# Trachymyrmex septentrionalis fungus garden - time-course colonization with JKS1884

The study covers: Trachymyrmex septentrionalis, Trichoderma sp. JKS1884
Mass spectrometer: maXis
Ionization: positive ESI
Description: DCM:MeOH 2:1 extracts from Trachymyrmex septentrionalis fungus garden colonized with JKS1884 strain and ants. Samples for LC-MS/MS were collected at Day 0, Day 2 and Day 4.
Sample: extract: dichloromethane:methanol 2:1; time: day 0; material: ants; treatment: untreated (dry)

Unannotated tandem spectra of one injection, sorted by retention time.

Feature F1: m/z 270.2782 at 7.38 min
270.278 999
268.270 57
253.281 32
252.250 47
230.142 48
218.110 31
195.120 29
183.114 29
158.160 47
151.153 40
147.054 34
144.140 45
132.091 38
130.120 34
117.114 62
102.096 105

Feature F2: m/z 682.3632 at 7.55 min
639.302 121
638.311 736
637.307 303
583.246 450
582.249 942
581.245 999
527.198 69
527.163 59
526.183 446
525.183 303
470.120 58
469.128 77
394.090 212
393.090 279
337.026 286
312.155 54
276.170 51
239.048 73
207.097 82
184.070 104
148.125 77
145.102 50

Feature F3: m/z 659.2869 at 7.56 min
659.288 999
657.345 17
640.288 21
638.310 18
614.394 14
583.247 45
433.233 15
417.014 15
413.291 14
392.167 14
391.165 15
344.088 17
332.096 15
309.138 15
307.308 17
298.274 14
231.175 17
217.971 17
210.067 15
184.075 24
176.088 17
135.135 17

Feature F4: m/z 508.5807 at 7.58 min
508.581 999
506.560 41
506.320 21
505.406 25
468.319 30
298.959 25
265.069 24
256.302 39
192.055 27
191.093 21
184.076 20
162.104 22
158.024 22

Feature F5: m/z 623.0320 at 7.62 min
623.032 877
558.014 359
541.006 125
540.005 999
478.988 51
477.990 379
475.992 248
457.983 62
455.986 217
415.972 144
413.977 174
395.965 57
393.971 226
353.955 48
351.958 110
333.951 43
331.953 119
329.957 50
290.928 44
289.943 75
287.949 54
269.936 50

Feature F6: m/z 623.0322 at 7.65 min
623.032 992
559.022 46
558.018 330
541.011 115
540.006 999
478.990 46
477.989 390
475.993 249
457.983 71
455.986 207
415.971 159
413.976 151
395.967 55
393.971 219
353.957 49
351.958 74
331.953 136
291.940 46
289.943 84
287.947 58

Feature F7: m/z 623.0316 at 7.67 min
623.031 964
558.017 333
541.009 104
540.006 999
477.989 336
475.992 208
457.983 59
455.987 188
415.973 110
413.976 135
395.966 42
393.968 203
353.956 43
351.958 73
331.952 97
291.940 40
289.942 62
287.945 46

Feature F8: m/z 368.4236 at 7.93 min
368.422 999
326.385 25
323.334 33
306.267 33
256.301 25
251.132 32
229.284 28
200.239 150
198.220 30
185.073 35
184.118 31
102.091 75

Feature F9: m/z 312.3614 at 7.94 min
312.361 999
310.310 148
310.245 32
275.166 34
244.221 32
237.211 32
231.141 29
230.130 31
213.118 33
190.100 40
184.073 31
166.157 30
156.178 51
148.073 29
125.098 37
112.080 41
111.121 28
107.091 51
97.064 35

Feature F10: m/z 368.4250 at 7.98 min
368.423 999
366.405 39
338.366 37
327.217 29
309.192 38
281.161 37
268.265 29
256.305 70
241.107 28
221.886 37
211.136 29
201.239 36
200.238 149
189.113 34
161.143 42
144.172 36
143.091 29
99.085 36

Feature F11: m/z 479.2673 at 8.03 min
479.261 999
350.365 103
346.791 103
339.278 156
303.721 105
293.112 95
284.263 93
260.124 95
259.178 98
256.293 88
240.267 100
229.272 177
229.137 106
226.257 100
213.199 98
182.195 100
165.099 111
138.062 92
125.097 116
119.089 162

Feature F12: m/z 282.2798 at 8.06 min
280.259 999
264.270 771
242.109 262
240.271 357
215.215 266
214.228 314
214.084 281
202.120 366
192.043 347
173.167 252
148.093 314
130.123 314
121.102 290
119.083 333
112.114 290
109.102 262
100.082 495
95.087 457

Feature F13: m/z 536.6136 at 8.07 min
536.610 999
534.588 42
534.412 23
520.541 47
505.382 28
495.293 24
420.723 22
419.374 23
321.132 36
311.155 28
284.320 37
283.291 34
282.273 51
282.242 25
281.303 24
268.301 29
256.246 29
251.126 49
250.144 22
199.146 25
191.149 22
181.077 26

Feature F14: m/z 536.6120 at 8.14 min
536.610 999
534.580 28
405.792 24
392.300 24
340.389 25
311.087 30
284.326 79
282.319 28
282.268 55
280.207 24
256.261 27
239.040 22
229.119 23
195.143 24
176.029 29
145.105 28
107.052 23

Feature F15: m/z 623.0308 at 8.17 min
623.032 999
559.020 45
558.015 317
541.010 95
540.006 956
478.987 60
477.988 380
475.994 234
457.984 60
455.987 201
415.973 137
413.976 164
395.966 56
393.972 218
351.959 87
331.953 114
329.958 40
289.944 64
287.947 48
269.936 41

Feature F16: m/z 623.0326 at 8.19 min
623.032 939
559.020 45
558.016 347
541.009 111
540.005 999
477.989 405
475.993 241
457.984 66
455.987 212
415.971 159
413.976 144
395.967 50
393.969 252
373.965 52
353.954 57
351.960 102
331.953 165
290.928 59
289.944 84
269.938 46

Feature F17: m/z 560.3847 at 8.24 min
516.335 81
515.331 165
460.269 106
459.264 393
405.208 53
404.207 244
403.203 999
348.144 97
347.142 374
291.080 80
215.048 42

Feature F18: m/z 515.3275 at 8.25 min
515.334 40
459.265 176
405.208 49
404.209 317
403.202 999
385.187 50
348.151 133
347.140 825
329.131 40
291.077 430
215.041 56
197.037 202
180.106 59

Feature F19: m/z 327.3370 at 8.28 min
309.279 581
285.337 541
284.333 999
271.237 673
255.191 551
184.070 602
145.068 724
125.001 918
110.097 938
95.087 795

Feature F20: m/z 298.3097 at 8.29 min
298.309 999
296.150 28
258.253 31
257.078 28
254.091 32
215.953 29
188.094 40
166.125 28
147.083 28
144.148 29
140.137 28
107.086 29

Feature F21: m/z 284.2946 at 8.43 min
284.294 999
282.279 15
268.978 7
267.292 22
266.282 161
252.268 14
240.276 8
239.252 15
228.229 8
224.242 11
200.206 7
189.092 8
174.073 8
137.138 8
121.099 7
114.093 9
112.118 12
111.118 8
111.103 11
98.100 20
97.105 20
95.090 28

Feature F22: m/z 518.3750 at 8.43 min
473.316 110
418.256 95
417.254 344
362.195 205
361.191 999
306.132 63
305.129 302
249.068 63

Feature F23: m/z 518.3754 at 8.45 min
473.323 65
418.257 101
417.252 337
363.197 41
362.195 245
361.191 999
305.130 320
249.069 42

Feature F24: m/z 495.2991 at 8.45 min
495.296 999
493.502 69
493.344 62
450.205 76
413.228 63
350.343 90
296.330 99
273.208 60
268.297 73
265.144 61
243.286 58
242.288 98
235.202 62
228.016 58
221.102 62
202.869 59
200.864 107
184.071 120
162.916 57
153.084 64
150.089 62
131.017 61

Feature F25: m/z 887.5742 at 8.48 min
887.571 167
869.562 85
611.277 45
610.270 141
609.266 395
608.261 155
593.275 114
592.262 357
591.259 999
560.239 45
559.240 111
550.258 42
549.243 123
532.236 50
531.239 177

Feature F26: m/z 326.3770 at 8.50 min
326.376 515
324.326 137
285.296 217
284.293 999
266.282 84

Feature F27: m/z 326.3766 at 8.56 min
326.376 999
324.326 102
307.287 35
297.142 37
284.297 69
282.276 41
241.031 33
239.140 32
228.084 45
220.866 37
107.092 49

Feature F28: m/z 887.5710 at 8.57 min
887.570 111
870.563 43
869.556 87
611.282 73
610.273 169
609.270 362
608.267 177
593.265 66
592.261 448
591.259 999
559.232 119
550.258 53
549.248 153
532.240 63
531.238 116

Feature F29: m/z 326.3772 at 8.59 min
326.376 999
324.333 76
284.301 51
280.095 35
269.112 38
254.909 35
204.153 40
184.075 37
173.094 41
163.100 41
159.120 34
149.134 33
144.083 33
133.101 54
125.061 45
119.085 35
110.033 33
107.086 67
102.091 48
95.081 46

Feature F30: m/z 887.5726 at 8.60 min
887.570 120
870.551 42
869.576 55
610.271 173
609.270 499
608.261 169
593.263 99
592.261 396
591.260 999
590.250 51
559.237 135
549.244 64
548.231 52
532.238 55
531.235 139

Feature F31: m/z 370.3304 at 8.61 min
368.426 201
368.355 53
352.359 49
312.324 191
301.291 195
300.288 999
296.158 65
264.109 65
202.123 68
161.138 86
156.142 63
151.111 52
145.106 58
141.068 68
119.064 80
113.065 87
100.075 52

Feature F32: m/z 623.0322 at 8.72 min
623.031 844
559.019 42
558.016 322
541.008 120
540.006 999
478.987 46
477.989 381
475.992 235
457.982 57
455.987 189
415.971 139
413.976 163
395.966 57
393.969 265
373.962 42
353.955 53
351.958 82
331.953 117
329.959 47
291.938 46
289.945 71
287.946 50

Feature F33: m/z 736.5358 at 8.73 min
736.533 999
733.506 17
718.517 17
716.499 12
677.503 12
426.246 27
377.321 13
377.228 15
369.785 17
275.215 12
265.156 13
255.116 12
247.251 16
219.170 13
203.055 16
189.085 12
184.073 21
181.122 13
180.111 13
166.096 12
163.143 17
152.113 12

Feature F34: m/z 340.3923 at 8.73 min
340.393 999
338.341 187
298.297 11
296.149 10
282.280 16
265.256 9
243.088 9
208.206 14
205.090 9
201.145 10
157.066 10
145.138 11
140.114 12
139.114 9
128.115 12
124.998 10
110.101 10
97.104 21

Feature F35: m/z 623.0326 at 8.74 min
623.033 995
559.022 43
558.015 340
541.008 119
540.007 999
478.988 46
477.989 390
475.994 236
457.984 77
455.988 200
415.972 128
413.975 145
393.969 244
373.964 53
353.956 50
351.959 80
333.953 42
331.952 107
291.939 43
289.943 58

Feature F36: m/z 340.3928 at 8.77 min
340.393 999
338.338 131
338.098 7
256.264 6
223.102 6
208.210 5
184.072 7
158.108 6
143.081 6
130.159 7
113.138 6
109.105 13
95.091 8

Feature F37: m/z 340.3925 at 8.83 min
340.392 999
338.341 27
184.073 8
166.165 5

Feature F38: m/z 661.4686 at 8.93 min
661.463 999
607.395 45
500.495 121
490.358 52
489.354 423
467.372 99
439.195 69
406.232 47
405.220 232
234.224 81
207.200 163
206.191 466
195.102 82
189.162 44
176.079 44
166.029 49
161.133 41
159.128 44
155.106 41
123.047 61
119.085 47
109.100 65

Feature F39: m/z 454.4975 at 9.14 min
452.519 262
328.354 69
301.331 256
300.325 999
282.313 69
188.043 42
187.038 164
109.105 44

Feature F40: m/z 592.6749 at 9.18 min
592.674 999
590.662 51
569.351 9
548.593 11
383.364 12
340.392 23
327.343 10
326.220 9
323.348 13
313.328 9
312.356 10
311.304 10
310.310 59
298.281 10
284.322 17
256.140 10
215.140 9
209.102 12
111.050 14

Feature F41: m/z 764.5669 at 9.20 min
764.564 999
708.630 19
707.640 79
706.628 218
635.564 18
625.530 16
624.513 22
623.507 56
542.306 16
493.384 20
490.280 17
426.255 20
404.350 23
344.150 15
337.276 17
313.280 15
198.976 16
195.117 17
190.099 16
179.141 20
174.076 15
147.116 15

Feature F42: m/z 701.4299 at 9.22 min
701.433 999
682.481 18
681.465 24
525.371 14
455.182 18
409.994 15
399.139 21
337.257 18
319.302 17
299.062 23
282.280 56
267.207 20
248.165 16
239.137 14
230.133 14
223.068 15
208.209 14
179.109 14
155.111 13
154.122 16
142.022 14
125.086 13

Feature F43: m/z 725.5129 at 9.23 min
679.446 139
662.441 204
661.437 254
624.396 89
623.386 271
607.392 114
606.378 66
605.376 236
568.332 149
567.321 279
551.326 123
550.315 84
549.314 234
544.510 176
512.266 82
511.263 165
496.270 56
495.261 73
439.201 66
234.222 263
207.194 140
206.191 999

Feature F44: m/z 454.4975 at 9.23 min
452.516 176
301.328 187
300.325 999
282.322 40
187.039 85

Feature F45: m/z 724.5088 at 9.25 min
680.455 101
679.445 142
662.427 139
661.433 260
624.392 96
607.386 151
605.377 253
568.334 173
567.327 182
552.353 111
551.334 154
550.307 101
549.310 162
544.493 135
511.260 195
495.265 186
439.200 266
337.275 139
235.227 133
234.218 370
206.191 999
178.159 107

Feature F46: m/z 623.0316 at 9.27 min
623.033 942
558.017 310
541.010 120
540.006 999
478.986 48
477.989 385
475.994 253
457.982 69
455.987 224
415.973 132
413.974 140
395.967 40
393.970 260
373.966 55
352.945 44
351.958 85
331.956 119
290.928 51
289.943 66
287.948 53
269.936 48
248.980 45

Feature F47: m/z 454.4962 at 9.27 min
452.517 122
302.325 44
301.331 189
300.324 999
282.321 50

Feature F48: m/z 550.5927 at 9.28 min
550.594 999
534.603 54
447.379 41
420.433 41
356.387 49
338.375 44
310.343 77
309.121 41
298.343 93
298.313 84
296.327 89
296.252 48
284.334 42
282.282 183
272.288 46
267.268 169
233.113 41
231.044 48
225.933 44
111.119 44
109.105 52
99.085 61

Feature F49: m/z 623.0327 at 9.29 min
623.032 887
559.017 52
558.017 327
541.007 140
540.006 999
478.981 59
477.989 472
475.993 287
455.987 226
415.971 145
413.976 166
395.965 54
393.970 261
373.965 52
353.958 61
351.959 99
331.955 157
329.956 54
291.939 81
290.928 52
289.944 80
287.946 57

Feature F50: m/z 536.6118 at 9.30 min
536.610 999
534.599 35
516.485 25
408.792 21
336.803 27
301.327 23
300.322 112
284.330 37
282.319 21
282.277 130
270.318 20
234.220 83
207.194 79
206.190 416
194.190 35

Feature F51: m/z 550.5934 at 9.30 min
550.599 999
548.576 36
547.337 34
534.598 56
533.578 32
356.381 31
338.370 39
298.339 58
296.336 40
296.299 28
284.333 68
282.281 29
272.310 47
268.269 73
267.270 166
251.136 35
249.114 40
246.131 33
205.170 32
193.086 28
163.074 31
131.077 32

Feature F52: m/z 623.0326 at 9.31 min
623.033 952
559.021 41
558.017 333
541.010 108
540.005 999
478.989 54
477.989 390
475.994 222
457.984 50
455.986 191
415.971 140
413.977 194
393.970 200
353.952 46
351.958 79
331.955 109
309.952 46
291.938 44
290.929 53
289.944 49
269.938 54
248.979 41

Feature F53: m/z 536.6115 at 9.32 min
536.610 999
534.595 56
534.485 11
498.312 12
428.804 12
426.796 15
381.796 40
354.814 13
336.795 13
301.325 29
301.293 11
300.326 130
299.296 12
284.331 44
283.282 25
282.279 136
234.232 21
207.193 33
206.191 86
178.162 80
117.064 13
115.969 14

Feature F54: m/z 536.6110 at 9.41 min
536.610 999
534.603 64
444.833 14
427.807 15
426.790 14
416.817 15
381.796 29
363.785 16
354.815 20
336.798 18
326.192 13
318.792 18
301.326 24
300.323 162
299.307 16
285.327 37
284.328 61
284.209 16
283.285 46
282.279 153
281.301 13
269.303 13

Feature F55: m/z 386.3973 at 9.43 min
384.419 78
368.382 181
339.381 109
338.378 239
301.325 217
300.325 999
298.320 45
285.332 151
284.332 782
283.315 106
282.316 724
167.068 43

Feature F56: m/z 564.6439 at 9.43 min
564.642 999
562.621 19
562.401 11
508.565 9
371.191 13
340.395 10
313.371 17
312.363 11
312.332 14
310.309 63
309.292 10
297.108 10
284.328 36
282.288 24
282.260 12
281.292 10
267.259 9
256.298 11
239.191 9
210.111 9
181.084 11
121.105 11

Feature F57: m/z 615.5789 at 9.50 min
615.576 999
600.334 49
558.017 46
485.267 44
366.913 47
344.320 46
340.399 55
323.033 53
310.305 47
300.070 45
285.123 44
282.314 48
265.254 48
215.148 69
183.063 50
166.166 61
147.116 51

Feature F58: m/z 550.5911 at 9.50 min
550.591 999
531.610 59
368.378 72
357.397 87
356.389 222
352.399 67
338.373 123
338.332 55
309.317 76
298.345 126
298.314 87
297.340 59
296.329 269
285.299 67
283.258 75
282.318 66
280.298 60
267.270 300
183.175 73
169.168 58
151.159 73
118.073 73

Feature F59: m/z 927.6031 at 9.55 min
927.604 999
925.022 60
799.615 59
766.562 66
765.536 80
757.605 76
669.377 49
659.409 54
659.354 133
504.247 52
500.361 48
467.323 49
379.204 55
326.066 49
315.916 50
301.131 65
284.154 70
275.185 75
233.154 49
225.073 61
224.063 47
145.104 70

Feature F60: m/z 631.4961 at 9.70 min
587.440 177
586.438 379
531.378 301
530.376 728
476.317 90
475.316 288
474.312 999
419.253 78
418.247 266
362.189 85
